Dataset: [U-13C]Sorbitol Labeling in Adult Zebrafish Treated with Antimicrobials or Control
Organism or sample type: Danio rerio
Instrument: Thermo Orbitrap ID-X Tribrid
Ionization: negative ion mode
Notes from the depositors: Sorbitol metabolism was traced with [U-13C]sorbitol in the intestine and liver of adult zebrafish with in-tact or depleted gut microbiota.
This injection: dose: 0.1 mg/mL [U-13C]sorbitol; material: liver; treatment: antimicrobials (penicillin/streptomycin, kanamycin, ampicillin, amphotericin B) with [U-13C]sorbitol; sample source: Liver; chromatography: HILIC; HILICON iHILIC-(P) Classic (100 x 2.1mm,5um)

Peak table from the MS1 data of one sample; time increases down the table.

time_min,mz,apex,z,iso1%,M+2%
1.41,272.187,6.3e3,-,-,-
1.41,279.226,5.7e3,-,-,-
1.41,331.176,4.8e3,-,-,-
1.41,329.196,4.3e3,-,-,-
1.41,311.222,3.7e3,-,-,-
1.41,237.149,3.5e3,-,-,-
1.42,513.289,6.2e4,1,27,-
1.42,215.128,1.4e4,-,-,-
1.42,301.627,1.2e4,-,-,-
1.42,302.143,8.2e3,-,-,-
1.42,483.273,7.4e3,-,-,-
1.42,262.111,6.9e3,-,-,-
1.42,303.181,4.8e3,-,-,-
1.42,313.238,3.8e3,-,-,-
1.42,82.041,3.6e3,-,-,-
1.43,298.111,2.6e4,1,19,-
1.43,213.149,2.5e4,1,18,-
1.43,274.111,2.3e4,-,-,-
1.43,228.069,1.5e4,-,-,-
1.43,346.169,1.4e4,-,-,-
1.43,368.153,9.6e3,-,-,-
1.43,334.169,7.6e3,-,-,-
1.43,438.188,7.6e3,-,-,-
1.43,422.258,6.8e3,-,-,-
1.43,511.273,6.7e3,-,-,-
1.43,344.182,6.2e3,-,-,-
1.43,325.166,6.0e3,-,-,-
1.43,264.127,5.9e3,-,-,-
1.43,301.166,5.2e3,-,-,-
1.43,799.597,5.1e3,-,-,-
1.43,231.160,4.3e3,-,-,-
1.43,315.065,4.3e3,-,-,-
1.43,290.197,3.6e3,-,-,-
1.43,371.207,3.5e3,-,-,-
1.43,205.123,3.3e3,-,-,-
1.43,210.077,5.7e3,-,-,-
1.43,309.030,4.6e3,-,-,-
1.43,404.203,4.1e3,-,-,-
1.43,700.524,3.3e3,-,-,-
1.44,244.137,2.1e4,-,-,-
1.44,217.144,1.2e4,-,-,-
1.44,502.248,1.0e4,1,33,-
1.44,274.202,6.6e3,-,-,-
1.44,305.160,5.8e3,-,-,-
1.44,279.242,4.4e3,-,-,-
1.44,378.167,4.0e3,-,-,-
1.45,183.139,1.1e4,-,-,-
1.45,209.154,6.3e3,-,-,-
1.45,406.227,5.1e3,-,-,-
1.45,125.061,4.6e3,-,-,-
1.45,114.936,3.6e3,-,-,-
1.46,761.581,3.8e4,1,44,13
1.46,499.273,2.2e4,-,-,-
1.46,404.211,1.5e4,-,-,-
1.46,470.222,9.9e3,-,-,-
1.46,259.155,9.4e3,-,-,-
1.46,733.550,8.5e3,-,-,-
1.46,128.826,5.3e3,-,-,-
1.46,128.828,4.8e3,-,-,-
1.46,142.020,4.7e3,-,-,-
1.46,310.023,4.7e3,-,-,-
1.46,501.289,8.1e4,1,27,-
1.46,258.170,8.7e3,-,-,-
1.46,415.198,4.5e3,-,-,-
1.46,179.046,3.8e3,-,-,-
1.47,199.134,3.9e4,-,-,-
1.47,157.128,2.4e4,-,-,-
1.47,365.118,1.5e4,-,-,-
1.47,250.111,1.4e4,-,-,-
1.47,247.118,7.6e3,-,-,-
1.47,181.087,4.9e3,-,-,-
1.47,359.171,4.3e3,-,-,-
1.47,317.160,4.3e3,-,-,-
1.48,481.236,4.7e4,1,23,-
1.48,251.150,2.4e4,-,-,-
1.48,253.144,1.7e4,-,-,-
1.48,169.123,1.5e4,-,-,-
1.48,272.096,1.4e4,-,-,-
1.48,229.180,1.0e4,-,-,-
1.49,344.154,6.4e4,-,-,-
1.49,308.027,5.7e4,-,-,-
1.49,356.171,5.6e4,-,-,-
1.49,388.180,5.4e4,-,-,-
1.49,394.227,4.8e4,-,-,-
1.49,437.267,3.2e4,1,32,-
1.49,433.236,2.4e4,-,-,-
1.49,376.143,2.3e4,-,-,-
1.49,527.268,2.1e4,-,-,-
1.49,435.252,2.0e4,-,-,-
1.49,414.195,1.9e4,-,-,-
1.49,146.024,1.4e4,-,-,-
1.49,177.092,6.3e4,-,-,-
1.49,364.180,5.9e4,-,-,-
1.49,381.192,4.6e4,-,-,-
1.49,201.113,4.4e4,-,-,-
1.49,73.029,4.2e4,-,-,-
1.49,215.165,3.3e4,-,-,-
1.49,262.075,3.3e4,-,-,-
1.49,245.049,3.0e4,-,-,-
1.49,292.122,2.7e4,-,-,-
